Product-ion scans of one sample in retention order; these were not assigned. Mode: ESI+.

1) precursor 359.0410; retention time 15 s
359.0417   999
269.0464   169
315.0545   111
96.9201   75
112.8954   50
199.9886   50
255.0299   34
204.0251   33
288.9206   33
226.0098   32
301.0382   30
121.9729   28
271.0633   27
160.0360   24
237.9155   24
242.8538   24
244.0386   24
299.0015   24

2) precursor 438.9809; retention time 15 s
403.0086   999
381.0175   210
196.8657   178
80.9468   127
198.8624   108
404.0110   108
138.9090   69
405.0286   68
254.8247   63
238.8472   62
207.0203   60
206.8907   56
258.8259   52
256.8223   50
232.8993   49
398.9904   49
360.0531   45
203.1690   43

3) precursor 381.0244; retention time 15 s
203.0530   999
381.0247   591
80.9484   302
198.8571   180
82.9455   156
337.0372   112
206.8963   106
256.8212   91
138.9018   75
254.8195   75
216.8876   66
196.8608   59
269.0508   56
283.0239   56
346.9815   54
323.0193   53
200.8654   48
254.9986   48

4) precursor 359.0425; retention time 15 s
359.0420   999
269.0472   192
204.0227   72
301.0349   70
255.0306   57
199.9874   33
132.0023   32
178.0062   32
315.0536   28
287.0561   26
138.0528   21
257.0446   21
271.0608   18
313.0356   18
191.0325   16
270.0526   16
243.0262   15
204.0620   14

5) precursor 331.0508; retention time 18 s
331.0486   999
225.0557   157
305.0661   127
287.0504   116
251.0322   87
243.0659   84
203.0521   77
198.0061   63
269.0485   52
223.0406   50
124.0072   47
163.9945   47
288.0374   43
287.0871   42
199.0142   41
270.0373   41
96.9286   40
243.0439   40

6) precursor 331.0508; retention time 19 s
331.0511   999
287.0528   212
305.0621   127
225.0537   92
243.0701   78
203.0505   76
207.0439   57
181.0644   55
270.0441   54
233.0456   47
199.0765   41
323.0696   41
160.0354   36
262.0817   35
180.9045   33
261.0818   33
210.0999   32
197.0324   31

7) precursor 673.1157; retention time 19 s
673.1139   999
337.0599   460
315.0783   301
381.0252   242
338.0658   123
316.0826   89
454.9578   70
418.9827   58
279.0573   54
359.0435   52
382.0336   44
403.0041   39
203.0499   36
375.0154   28
518.9241   25
490.9249   24
333.0601   21
494.9631   19

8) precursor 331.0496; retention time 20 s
331.0533   999
287.0525   314
305.0565   242
243.0616   184
225.0536   130
269.0357   89
125.9843   69
162.9455   58
223.0170   58
181.0277   52
277.0184   52
261.0612   51
207.0401   47
263.0502   47
246.0374   42
109.9859   41
169.0502   41
188.0198   41

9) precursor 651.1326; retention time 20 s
315.0793   999
359.0434   858
651.1325   265
316.0808   108
269.0513   55
360.0444   45
337.0636   29
359.0035   24
257.0739   24

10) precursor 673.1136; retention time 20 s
673.1130   999
315.0792   701
337.0623   385
382.0271   185
381.0268   157
331.0482   83
316.0788   61
454.9619   60
338.0637   48
418.9745   46
293.0963   43
337.0156   43
211.0674   42
419.9993   42
359.0439   39
492.9182   39
671.0551   39
478.0483   38

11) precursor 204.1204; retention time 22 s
204.1223   999
158.0796   96
122.9739   90
113.0136   87
185.0264   85
132.0075   79

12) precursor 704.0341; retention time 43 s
644.0106   999
645.0119   154
643.9396   113
210.0483   79
393.9603   79
603.0197   79
541.4274   77
426.8292   74
647.0051   55
672.7427   51
534.9273   45
565.0792   41
423.9224   39
354.9225   36
685.9648   36
370.1167   34
596.9148   34
548.9630   33

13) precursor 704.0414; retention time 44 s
644.0139   999
645.0080   262
80.9474   90
287.8705   81
402.9917   77
580.9107   77
647.3189   77
376.8741   74
614.9296   68
606.7010   59
390.7274   41

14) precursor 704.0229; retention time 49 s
644.0072   999
645.0069   111
643.9244   53
365.9488   49
430.8571   48
80.9461   45
614.8927   44
83.0200   42
288.9089   42
643.5195   41
402.8950   40
646.0153   40
587.8572   34
599.8115   34
226.2802   33
622.0304   33
626.9603   33
592.9031   30

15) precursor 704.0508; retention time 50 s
644.0117   999
645.0142   148
422.0645   105
498.8683   87
643.9113   76
644.9398   71
399.8799   54
536.7485   54
591.3275   49
643.9525   48
280.8666   42
677.9340   41
644.9044   36
442.3306   34
592.7406   27
598.7584   27

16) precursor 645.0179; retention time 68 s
645.0150   999
479.9321   242
448.8412   173
487.9691   163
506.8044   147
366.9919   121
541.1425   116
496.9693   110
547.1630   110
564.9984   110
591.7411   100
558.8568   84

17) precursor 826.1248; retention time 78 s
622.0303   999
205.0985   401
188.0683   340
623.0362   173
202.0493   145
633.9368   129
179.0205   125
737.3530   116
132.0815   109
677.3198   109
519.9994   100
762.8438   100
477.9929   96
632.7818   96
712.9854   96
621.8853   90
625.8375   90
300.8579   84

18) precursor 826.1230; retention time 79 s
622.0259   999
188.0688   413
205.0957   332
323.0735   111
206.1124   101
699.3804   96
189.0653   91
540.0345   91
653.0536   86
389.0017   83
724.9435   83
558.0239   75
475.9952   70
623.0247   65
290.9467   58
414.9346   55
790.0357   55
810.9342   55

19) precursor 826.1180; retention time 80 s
622.0300   999
188.0688   247
623.0294   187
205.0931   161
249.0624   81
514.1683   65
710.0220   46
278.8881   45
443.0975   45
159.0936   44
133.9335   42
206.0997   41
637.1588   40
689.1679   33
746.9769   33
791.1263   33
624.0303   30
487.0808   29

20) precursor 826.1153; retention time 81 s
622.0263   999
205.0955   154
623.0479   135
188.0692   106
539.9918   102
206.0971   96
189.0714   90
249.0600   59
614.9916   54
175.0349   48
215.1011   48
584.8954   48
513.0792   47
205.0188   46
146.0668   43
734.9710   43
477.9860   39
644.0123   36

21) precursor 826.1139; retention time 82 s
622.0261   999
188.0701   426
205.0997   389
206.1005   182
623.0430   126
159.0868   69
695.2059   62
249.0604   61
475.9662   58
476.1215   56
207.1048   55
644.0378   55
457.9503   50
699.5796   50
802.9866   50
689.9705   49
704.9047   49
498.9387   46

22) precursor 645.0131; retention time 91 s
645.0125   999
642.6001   169
479.9087   133
613.8942   133
356.9196   119
517.2449   104
524.9286   101
226.9477   93
421.0659   86
602.7279   86
536.8312   75
543.0523   75
462.0170   68

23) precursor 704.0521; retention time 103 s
644.0137   999
645.0167   339
83.0220   98
637.9198   58
646.0184   58
384.9694   56
441.0053   52
158.9629   51
644.9362   49
584.9474   42
525.0513   34
570.9374   31
643.8990   31

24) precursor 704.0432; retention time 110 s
644.0159   999
645.0124   253
647.0278   53
646.0529   47
584.9296   41
434.8801   37
450.9174   36
510.8730   34
80.9458   33
643.2211   33
645.1952   33
646.1242   33
649.2546   33
590.0216   31
560.9084   29
634.9221   27
643.7950   26
643.8799   26

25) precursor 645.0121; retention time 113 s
645.0210   999
175.0312   663
363.1802   301
559.2717   283
428.8947   274
562.8809   256
522.8325   239
540.6892   177
513.8658   168

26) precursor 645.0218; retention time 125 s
530.6890   999
538.8335   717
490.9151   691
474.7991   666
513.7744   666
520.9033   666
333.9289   640
602.2916   614
589.0728   563
396.9149   512
508.9312   512
234.8708   435
234.9274   435

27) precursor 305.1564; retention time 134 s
305.1606   999
267.0196   144
90.9768   112
135.0027   89
267.8796   83

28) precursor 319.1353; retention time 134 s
319.1371   999
194.9299   126
220.0079   112
317.2128   106
289.0581   101
212.8579   46

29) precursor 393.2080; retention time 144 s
393.2085   999
349.9974   77
349.0023   66
337.8337   57
254.9369   55
336.1549   54
120.0653   48
272.8725   48
391.0815   45
346.8613   41
339.0105   39

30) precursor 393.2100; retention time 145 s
393.2104   999
172.8848   118
349.0088   96
168.9319   74
291.0490   74
178.1013   72
366.9710   65
113.0360   63
283.0064   61
216.0861   59
268.8582   57
337.9986   54
290.8821   50
264.9217   48
335.8998   48

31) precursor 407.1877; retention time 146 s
407.1863   999
288.1982   235
349.1841   165
175.1177   115
286.9599   104
159.0746   98
288.9271   84
305.0003   84
360.2473   84
187.0726   81
340.2407   78
247.1095   76
287.0059   67
349.2327   67
313.1198   59
356.8783   59
351.1947   53
405.2640   53

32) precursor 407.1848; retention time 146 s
407.1891   999
345.1990   174
401.4267   131
333.1527   108
372.0938   108
279.1038   94
203.0640   91
143.1212   88
279.0478   88
341.2355   83
134.9999   80
224.9097   80
147.0488   77
169.1758   71
349.1956   71
342.9205   68
163.0063   60
326.8471   60

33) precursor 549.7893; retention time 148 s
549.7877   999
110.0712   240
324.1437   160
296.1445   122
138.0670   104
325.1470   76
159.0910   61
333.1927   60
488.8853   60
297.1642   54
200.0991   52
464.9186   49
298.1087   47
259.0772   46
299.1028   46
470.2643   46
271.0326   45
308.9723   45

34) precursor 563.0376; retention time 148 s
293.0130   999
156.0147   133
294.0093   115
295.0039   101
310.9997   92
447.8729   63
522.9052   58
439.0079   52
460.1364   49
541.7825   49
560.7910   49
187.1115   46
484.4948   44
216.9548   43
406.9527   38
363.0158   37
452.0278   37
311.3690   32

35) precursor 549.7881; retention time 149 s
549.7890   999
110.0759   93
296.1493   83
455.1827   58
489.9491   56
324.1545   55
169.0711   52
488.3013   52
522.8932   52
288.1291   51
384.2520   48
472.7477   48
449.8984   46
156.1162   45
179.0946   45
222.1005   44
488.2312   44
359.2523   41

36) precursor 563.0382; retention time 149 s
293.0150   999
294.0161   137
524.9291   113
217.9721   101
308.9828   101
326.1404   98
243.9900   92
351.2524   92
485.9082   92
311.0240   89
291.0123   82
291.9791   79
516.8581   76
382.9800   67
360.0748   64
270.9987   58
271.0220   58
466.9956   58

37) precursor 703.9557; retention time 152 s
644.0064   999
201.1197   177
292.1057   156
274.0873   113
126.0543   107
644.9908   100
621.3182   86
204.0932   82
554.8301   75
83.0222   73
446.8626   70
169.1296   68
524.8379   68
181.0837   63
644.0675   61
142.0462   57
494.7376   57
252.1288   55

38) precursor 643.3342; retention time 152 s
451.9984   999
340.8625   859
643.3401   837
420.9504   790
117.0727   767
514.9258   743
478.8966   720
319.1714   697
598.8724   697
609.0027   674
641.0091   651
158.9617   627
226.9576   627
485.8458   558
564.7891   558
602.0244   534
337.9710   488
248.9134   465

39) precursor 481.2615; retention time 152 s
481.2619   999
217.8061   208
242.8712   104
238.8917   87
326.9885   81
421.0782   74
300.0898   72
464.9886   72
372.6660   70
402.7194   64
200.9054   60
211.0314   57
360.9702   53
276.8672   51
390.8658   51
448.9651   47
356.8933   42
439.0014   40

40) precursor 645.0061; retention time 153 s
601.0718   999
518.9778   979
432.8347   918
247.7982   836
645.0107   836
186.1232   755
443.8867   693
337.8807   673
226.9468   612
502.2130   592
404.9232   551
576.1060   551
584.8156   551
604.8553   510
487.9344   490
611.1187   449
371.0301   428
540.8702   428

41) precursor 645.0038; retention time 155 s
645.0093   999
598.6906   403
299.0313   385
363.0632   312
490.8503   312
627.3270   312
171.0784   293
548.8117   293
338.9607   275
414.8868   257
595.9407   247
623.9898   238
576.9096   229
418.9859   220
585.9114   202
193.0795   192
486.7830   192
268.8865   183

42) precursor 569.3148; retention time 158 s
569.3121   999
503.5996   91
289.1169   81
514.9709   76
483.2523   72
476.7977   66
133.0874   64
250.0454   60
507.0629   58
485.0870   54
428.8273   50
536.1411   50
440.9165   49
317.0278   47
549.0123   47
252.9111   45
261.0109   45
447.9995   45

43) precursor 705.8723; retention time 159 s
644.0146   999
703.9083   120
645.0308   109
520.2919   88
388.0122   77
605.8463   72
469.0586   69
505.0607   68
507.8013   68
491.2825   65
475.6903   58
656.4769   54
285.1317   52
624.2778   52
610.7629   50
643.9475   50
567.3228   49
239.0756   46

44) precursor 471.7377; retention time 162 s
86.0972   999
324.1481   424
245.1829   264
87.1025   256
325.1335   209
132.1030   206
397.1736   195
306.1143   177
397.7115   163
453.1843   145
464.0882   128
185.0141   119
454.2323   116
349.8960   107
469.1967   99
247.0139   96
296.1596   96
451.0182   93

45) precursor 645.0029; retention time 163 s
534.1172   999
272.9801   906
543.6307   813
332.9176   650
500.8245   650
506.9728   581
568.9090   581
460.8560   558
560.9443   534
261.0375   511
444.0116   511
526.9286   488
550.7959   441
410.9208   418

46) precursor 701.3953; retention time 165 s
644.0119   999
701.4020   178
644.9962   102
644.1397   89
636.3671   74
539.9399   71
410.0540   69
500.8241   67
446.0213   64
252.1575   60
311.1446   58
644.4680   58
540.0010   54
568.7615   54
410.8639   53
555.9925   53
415.2906   51
541.0951   47

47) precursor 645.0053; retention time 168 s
371.2050   999
320.8718   871
480.8691   845
498.3887   845
560.7470   845
408.2664   819
490.8893   819
550.4264   768
333.1019   641
298.2073   615
605.3042   615
482.8008   589
392.9727   512
186.1965   435

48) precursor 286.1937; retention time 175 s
85.0301   999
227.1250   436
269.1052   318
207.0133   227

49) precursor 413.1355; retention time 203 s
142.9373   999
413.1338   274
144.9349   114
137.1001   90
280.9468   80
156.9778   78
391.9427   75
76.0453   71
97.1027   62
254.1947   62
315.0659   62
142.9141   60
143.0601   60
323.1146   60
389.2090   54
298.9576   52
376.9194   47
382.9885   47

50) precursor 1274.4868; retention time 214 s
1274.4960   999
1227.8258   444
1271.9974   403
1154.8906   394
1262.1100   394
1260.6591   376
1265.5585   358
1063.7992   354
1248.1803   354
262.1137   336
1263.4587   332
1234.0223   323
189.1218   314
1241.5538   300
1272.7933   296
1229.0177   287
1272.9659   287
129.1067   282

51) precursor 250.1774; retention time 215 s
250.1767   999
187.0986   133
82.9456   112
190.8509   91
120.9880   87

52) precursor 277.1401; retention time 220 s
277.1415   999
275.2753   146
229.9947   78
194.9355   36

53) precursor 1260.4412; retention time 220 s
416.2109   999
1198.6465   925
1230.1035   917
1257.3964   909
1258.6554   892
1228.3369   852
1083.8351   811
1226.1040   622
1089.1354   614
1246.5656   589
1247.1056   573
1238.7999   557
1076.7694   549
1225.5048   549
1257.3330   549
274.0859   541
1257.6499   516
1059.7700   508

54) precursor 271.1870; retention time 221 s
271.1849   999
256.2631   430
255.1577   265
230.2538   188
173.0591   183
229.1926   164
256.1703   164
207.0355   145
143.0492   135
240.2296   125
137.0534   121
201.0565   111
161.0125   101

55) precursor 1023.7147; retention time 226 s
120.0821   999
416.2137   918
248.1220   593
147.0730   549
130.0488   492
136.0749   492
270.1440   375
398.2035   347
702.3446   301
86.0962   237
247.1402   217
1003.4017   217
223.1074   195
1017.4340   187
283.1473   162
300.1556   158
168.0794   156
399.2060   154

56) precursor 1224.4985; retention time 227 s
288.1535   999
1220.3835   350
120.0820   301
1218.8304   293
187.1069   268
1193.5850   230
1046.4393   224
1122.6176   205
1135.5431   205
1204.8226   200
1098.5581   197
1128.6108   186
1191.3717   186
169.0967   183
440.2074   183
461.2084   175
1143.1194   175
1217.8303   170

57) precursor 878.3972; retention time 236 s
308.1238   999
593.2616   206
309.1263   154
129.1015   48
326.1313   40
595.2716   39
860.5386   39
310.1294   37
327.1441   35
692.9528   33
120.0812   31
594.2566   30
195.1518   29
618.1755   28
675.8154   28
119.0779   27
781.4199   26
91.0385   25

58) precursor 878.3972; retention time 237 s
308.1238   999
593.2600   174
594.2737   122
219.0849   113
309.2597   89
395.1924   84
793.3814   82
447.1513   78
662.1389   76
644.0160   74
701.3932   74
839.1322   74
421.2076   73
630.2026   73
418.8073   71
136.0481   69
432.2246   67
782.1824   67

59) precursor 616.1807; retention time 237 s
616.1807   999
557.1667   180
540.0072   126
264.8506   124
614.1797   116
80.9475   98
378.8023   88
291.1591   82
248.9144   80
254.9246   78
457.9889   76
540.6539   76
523.1481   74
555.1688   74
269.9347   68
493.1508   68
351.9566   66
499.1415   66

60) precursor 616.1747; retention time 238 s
616.1776   999
557.1581   159
540.0067   106
329.9528   98
246.9157   76
559.1687   74
614.1732   74
528.2698   73
572.0739   68
415.9710   61
558.1506   61
570.1892   57
407.1825   54
331.0591   51
555.1565   51
228.9101   49
331.9487   48
496.8409   48

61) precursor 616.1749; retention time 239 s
616.1754   999
557.1605   111
498.1494   94
573.4425   58
425.3728   57
456.7159   52
546.9522   50
614.0015   49
445.9700   47
555.1631   46
309.9472   43
413.9745   43
515.7595   43
558.0287   42
232.9175   40
483.9219   40
269.9293   37
414.9545   37

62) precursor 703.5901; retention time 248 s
184.0725   999
644.0104   405
700.7456   152
645.0128   118
585.0436   94
243.1256   89
654.9150   89
603.0237   81
644.9213   78
182.9870   76
185.0775   76
358.8586   72
361.0475   70
380.8278   70
134.9635   63
422.8779   63
265.2711   61
586.7167   61

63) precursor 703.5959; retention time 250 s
184.0729   999
644.0185   262
580.8738   72
673.9600   72
651.4162   66
533.2994   63
437.1898   56
385.2541   54
645.0112   54
184.0058   53
132.9830   51
581.2729   51
636.0089   51
123.0761   49
525.0056   49
185.0712   48
295.8271   48
423.1081   46

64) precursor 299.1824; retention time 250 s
299.1822   999
90.9774   63
237.1466   55
238.9560   54
202.9610   52
212.1272   50
144.9871   44
161.0717   44
256.1166   44

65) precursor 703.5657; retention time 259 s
184.0720   999
643.9976   144
124.9989   65
645.0374   45
500.9651   38
580.7917   35
597.0261   34
602.8499   33
437.1979   32
314.9962   28
592.0375   28
656.9333   28
450.8300   27
604.9440   27
185.0642   26
263.1887   26
293.1683   26
239.0124   25

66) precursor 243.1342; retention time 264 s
243.1369   999
185.0842   73

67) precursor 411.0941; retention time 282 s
411.0948   999
368.3157   125
309.2083   113
241.1933   110
327.8234   110
371.2712   110
373.2772   108
129.0685   105
304.0015   99
371.1659   99
80.9466   96
320.8897   96
205.1563   93
82.0470   91
184.0712   91
390.2726   91
137.0577   88
251.2706   88

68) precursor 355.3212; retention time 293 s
331.3051   999
313.2868   277
93.0369   130
314.2973   121
333.1762   121
289.2560   111
295.2794   111
117.0735   108
218.9094   108
163.1157   105
243.0112   99
332.3044   99
340.3513   92
307.1753   89
315.2118   86
315.2943   83
181.1249   80
269.1814   76

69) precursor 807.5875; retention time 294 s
184.0717   999
185.0764   67
804.5488   55
805.5544   46

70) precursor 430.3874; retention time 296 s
430.3893   999
311.2947   390
312.2942   239
184.0716   185
260.9652   168
413.3425   148
195.8746   141
369.7085   131
311.1694   121
166.0567   118
390.9686   111
179.0007   108
299.3113   108
251.2431   104
389.3415   104
138.9878   101
410.3235   101
413.2892   101

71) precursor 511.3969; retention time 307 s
509.3760   999
141.0938   118
509.3248   114
477.4168   112
339.2456   101
511.4041   101
331.2711   93
283.2621   88
492.3473   82
494.3040   82
331.2936   80
351.2547   80
377.3403   80
127.1092   75
174.0311   75
269.2458   75
283.2371   75
377.1758   75

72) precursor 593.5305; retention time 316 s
593.5316   999
575.5305   147
279.2338   91
591.4478   77
219.1001   74
589.9155   72
575.9193   67
572.4622   58
223.1690   56
264.2692   56
541.4279   56
349.1550   55
196.0494   53
311.2899   50
316.7538   50
519.4049   50
591.5048   50
255.1190   49

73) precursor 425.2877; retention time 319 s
425.2841   999
208.0894   246
218.0189   110
423.3309   108
111.1183   106
166.1298   90
423.2414   87
82.9469   85
161.0962   76
362.2031   76
370.2722   69
171.1022   67
368.1974   67
258.0694   62
369.2070   62
392.4224   60
300.0559   58
361.8898   58

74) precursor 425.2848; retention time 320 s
425.2864   999
367.1944   177
307.2767   112
131.0871   100
354.4210   100
371.2502   100
233.2303   97
387.3161   97
408.2009   97
151.0990   94
251.2341   92
203.1775   83
364.0374   80
405.3279   77
423.3407   77
343.3079   74
423.2095   74
211.0579   54

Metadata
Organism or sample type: Homo sapiens
Mass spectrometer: maXis
Preparation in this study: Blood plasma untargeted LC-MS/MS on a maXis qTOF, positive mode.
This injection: clinical group: after antibiotics; time: 060 min after dosing; method: LC-MS/MS positive mode maXis; treatment: probe drugs (omeprazole, dextromethorphan, caffeine, midazolam); material: blood plasma
Title: INN - Drug Metabolism Blood
Keywords: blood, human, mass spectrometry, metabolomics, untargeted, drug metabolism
